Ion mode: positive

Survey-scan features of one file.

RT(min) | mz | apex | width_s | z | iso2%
0.71 | 724.865 | 8.9e0 | 3 | - | -
0.72 | 100.024 | 4.6e1 | 3 | - | -
0.72 | 445.829 | 3.1e1 | 3 | - | -
0.72 | 556.855 | 2.9e1 | 4 | - | -
0.72 | 130.017 | 2.8e1 | 4 | - | -
0.72 | 110.265 | 2.6e1 | 3 | - | -
0.72 | 116.987 | 2.5e1 | 4 | - | -
0.72 | 115.988 | 2.3e1 | 3 | - | -
0.72 | 756.821 | 2.0e1 | 3 | - | -
0.72 | 785.810 | 1.9e1 | 3 | - | -
0.72 | 371.866 | 6.9e0 | 4 | - | -
0.73 | 224.908 | 2.2e1 | 4 | - | -
0.73 | 153.951 | 1.1e1 | 3 | - | -
0.74 | 105.962 | 1.3e1 | 4 | - | -
0.78 | 1704.198 | 4.6e1 | 3 | - | -
0.79 | 1370.370 | 5.0e1 | 2 | - | -
0.79 | 1088.469 | 5.0e1 | 3 | - | -
0.79 | 1291.375 | 4.7e1 | 2 | - | -
0.79 | 1418.353 | 4.3e1 | 3 | - | -
0.79 | 1221.403 | 4.2e1 | 2 | - | -
0.79 | 1253.397 | 4.2e1 | 2 | - | -
0.79 | 1588.240 | 4.1e1 | 3 | - | -
0.79 | 1430.280 | 4.1e1 | 2 | - | -
0.79 | 1034.516 | 4.9e1 | 3 | - | -
0.79 | 1158.451 | 4.3e1 | 3 | - | -
0.79 | 1249.391 | 3.6e1 | 3 | - | -
0.79 | 1314.366 | 3.2e1 | 3 | - | -
0.84 | 120.067 | 4.9e1 | 4 | - | -
0.85 | 176.890 | 1.8e1 | 4 | - | -
0.86 | 177.062 | 3.4e1 | 3 | - | -
0.86 | 285.005 | 2.6e1 | 3 | - | -
0.87 | 118.086 | 4.3e1 | 4 | - | -
0.88 | 249.036 | 4.8e1 | 4 | - | -
0.89 | 204.870 | 1.2e1 | 4 | - | -
0.94 | 1750.032 | 4.3e1 | 3 | - | -
0.94 | 1189.429 | 4.2e1 | 3 | - | -
0.94 | 1049.313 | 3.2e1 | 2 | - | -
0.94 | 1225.357 | 3.0e1 | 3 | - | -
0.94 | 603.136 | 2.2e1 | 2 | - | -
0.95 | 1080.263 | 4.9e1 | 4 | - | -
